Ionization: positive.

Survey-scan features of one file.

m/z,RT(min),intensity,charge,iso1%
622.323,2.34,1.3e4,-,-
160.076,2.34,9.0e3,-,-
178.132,2.34,8.8e3,-,-
91.053,2.34,6.7e3,-,-
261.140,2.34,1.2e4,-,-
622.077,2.34,9.6e3,1,21
498.063,2.34,8.3e3,-,-
590.317,2.35,1.0e4,2,37
416.246,2.35,9.0e3,2,54
590.059,2.35,7.0e3,2,90
566.889,2.36,1.1e4,-,-
708.362,2.36,1.0e4,2,47
567.089,2.36,8.2e3,-,-
708.113,2.36,8.1e3,2,106
566.693,2.36,6.5e3,-,-
386.629,2.37,2.3e4,2,30
734.300,2.37,2.1e4,1,33
475.502,2.38,8.5e3,-,-
221.169,2.38,8.1e3,-,-
441.334,2.38,7.7e3,-,-
577.264,2.38,7.6e3,-,-
475.509,2.38,8.6e3,-,-
475.252,2.38,8.5e3,2,64
633.333,2.38,6.7e3,3,89
281.113,2.39,1.3e4,-,-
401.221,2.39,8.2e3,-,-
682.037,2.39,6.1e3,3,100
534.286,2.39,1.2e4,3,80
400.976,2.39,7.7e3,-,-
437.260,2.40,2.9e4,2,44
692.043,2.40,6.6e3,3,119
459.240,2.40,5.5e3,2,38
590.306,2.41,6.1e3,-,-
488.726,2.41,5.4e3,2,58
261.143,2.42,3.4e4,1,12
442.561,2.42,2.8e4,3,66
390.186,2.42,5.4e3,-,-
332.180,2.42,5.1e3,-,-
547.621,2.42,7.7e3,-,-
676.335,2.42,5.1e3,2,53
718.303,2.43,6.4e3,1,36
362.193,2.43,6.1e3,-,-
378.630,2.43,6.1e3,2,41
547.628,2.43,6.4e3,-,-
667.077,2.43,5.1e3,-,-
283.175,2.44,3.9e4,1,17
272.933,2.44,7.7e3,-,-
321.132,2.44,7.2e3,-,-
273.955,2.44,6.8e3,-,-
300.198,2.44,5.9e3,-,-
533.864,2.44,5.5e3,-,-
155.154,2.44,2.5e4,1,9
686.315,2.44,1.4e4,-,-
362.635,2.44,9.1e3,2,35
504.936,2.45,5.8e3,3,90
316.210,2.45,1.6e4,1,18
236.995,2.46,5.1e3,-,-
255.942,2.46,1.2e4,-,-
434.873,2.46,9.0e3,3,69
118.121,2.46,5.8e3,-,-
547.951,2.47,8.4e3,3,87
218.151,2.47,6.8e3,-,-
319.134,2.47,5.7e3,-,-
651.807,2.47,5.1e3,2,82
458.553,2.48,1.8e4,3,74
197.172,2.48,1.2e4,-,-
687.323,2.48,8.9e3,2,49
301.118,2.48,8.2e3,-,-
461.248,2.48,7.8e3,3,58
471.208,2.48,8.6e3,-,-
490.206,2.48,5.7e3,-,-
459.215,2.48,5.1e3,-,-
477.562,2.49,1.7e4,3,62
424.898,2.49,5.2e3,-,-
128.019,2.49,1.5e4,-,-
384.773,2.49,9.1e3,2,43
520.242,2.50,1.6e4,3,82
174.021,2.50,1.4e4,-,-
520.904,2.50,6.1e3,3,53
522.284,2.50,5.7e3,2,60
505.262,2.50,5.5e3,3,92
760.880,2.50,1.3e4,2,78
779.851,2.50,5.4e3,2,88
465.231,2.51,7.4e3,1,29
218.148,2.51,6.2e3,-,-
364.187,2.51,5.3e3,-,-
241.978,2.52,3.7e4,-,-
88.951,2.52,2.8e4,-,-
316.053,2.52,2.4e4,-,-
198.939,2.52,2.1e4,-,-
285.101,2.52,1.4e4,-,-
318.875,2.52,1.1e4,-,-
273.953,2.52,1.0e4,-,-
231.907,2.52,1.0e4,-,-
120.079,2.52,7.9e3,-,-
585.374,2.52,1.0e4,1,33
407.221,2.52,6.2e3,-,-
517.909,2.53,9.9e3,1,31
535.885,2.53,8.9e3,-,-
402.163,2.53,7.8e3,2,39
765.367,2.53,4.3e4,1,32
523.233,2.53,3.9e4,3,78
392.677,2.53,3.3e4,2,38
392.928,2.53,2.7e4,-,-
295.126,2.53,1.3e4,-,-
536.211,2.53,8.1e3,-,-
784.347,2.53,7.3e3,2,80
490.213,2.53,6.2e3,3,69
518.574,2.53,5.0e3,3,61
396.873,2.54,4.2e4,3,55
594.802,2.54,9.5e3,2,63
263.138,2.54,6.3e3,-,-
130.158,2.54,1.0e4,-,-
560.255,2.54,6.2e3,3,74
409.520,2.54,5.3e3,3,72
820.904,2.54,5.2e3,2,91
327.200,2.56,4.5e4,1,13
344.227,2.56,2.9e4,1,15
218.151,2.56,6.1e3,-,-
481.221,2.56,8.9e3,2,47
365.156,2.56,7.1e3,-,-
653.325,2.57,6.0e3,1,36
547.762,2.57,1.5e4,2,60
463.911,2.57,1.1e4,3,73
378.162,2.57,6.1e3,-,-
143.997,2.58,5.6e4,-,-
255.945,2.58,1.3e4,-,-
526.295,2.58,6.6e3,-,-
372.219,2.58,6.5e3,2,38
491.754,2.58,6.5e3,-,-
526.044,2.58,5.4e3,2,74
401.834,2.59,6.1e3,-,-
472.285,2.59,5.3e3,-,-
583.278,2.59,1.8e4,2,57
770.573,2.60,2.5e4,3,117
246.167,2.60,2.0e4,-,-
578.307,2.60,1.6e4,-,-
661.202,2.60,1.3e4,-,-
578.555,2.60,1.0e4,-,-
594.310,2.60,7.1e3,-,-
456.232,2.60,6.8e3,-,-
715.656,2.60,6.7e3,-,-
710.367,2.60,5.5e4,-,-
621.323,2.60,3.9e4,-,-
660.780,2.60,3.3e4,-,-
770.733,2.60,3.2e4,-,-
660.917,2.60,2.9e4,-,-
710.508,2.60,2.9e4,-,-
621.445,2.60,2.8e4,-,-
660.633,2.60,2.6e4,-,-
621.199,2.60,2.3e4,2,70
661.064,2.60,2.1e4,-,-
827.756,2.60,2.1e4,1,85
993.504,2.60,1.9e4,-,-
771.073,2.60,1.9e4,-,-
679.072,2.60,1.8e4,-,-
993.705,2.60,1.8e4,-,-
679.213,2.60,1.7e4,-,-
834.415,2.60,1.6e4,3,80
578.433,2.60,1.4e4,-,-
993.905,2.60,1.4e4,-,-
678.934,2.60,1.4e4,-,-
792.077,2.60,1.4e4,3,78
679.356,2.60,1.3e4,-,-
834.251,2.60,1.3e4,3,119
993.303,2.60,1.3e4,1,35
578.180,2.60,1.2e4,2,55
715.219,2.60,1.0e4,-,-
791.914,2.60,1.0e4,3,125
660.489,2.60,9.9e3,-,-
679.500,2.60,9.5e3,-,-
924.674,2.60,9.4e3,-,-
671.067,2.60,9.3e3,-,-
770.405,2.60,8.9e3,1,55
994.104,2.60,8.4e3,-,-
661.345,2.60,8.4e3,-,-
924.875,2.60,7.9e3,-,-
594.439,2.60,7.3e3,-,-
670.780,2.60,7.2e3,-,-
924.478,2.60,6.4e3,-,-
715.790,2.60,6.3e3,-,-
452.728,2.60,6.3e3,2,67
671.214,2.60,6.1e3,-,-
777.063,2.60,6.0e3,-,-
791.743,2.60,5.5e3,1,53
925.080,2.60,5.5e3,-,-
777.223,2.60,5.1e3,-,-
993.101,2.60,5.1e3,-,-
827.922,2.61,5.3e4,3,142
709.652,2.61,2.9e4,1,45
621.577,2.61,2.6e4,-,-
715.502,2.61,1.5e4,-,-
715.360,2.61,1.3e4,-,-
207.148,2.61,1.1e4,-,-
621.077,2.61,9.0e3,-,-
782.577,2.61,7.9e3,-,-
621.820,2.61,7.7e3,-,-
782.741,2.61,6.7e3,-,-
642.479,2.61,6.1e3,-,-
782.416,2.61,5.9e3,-,-
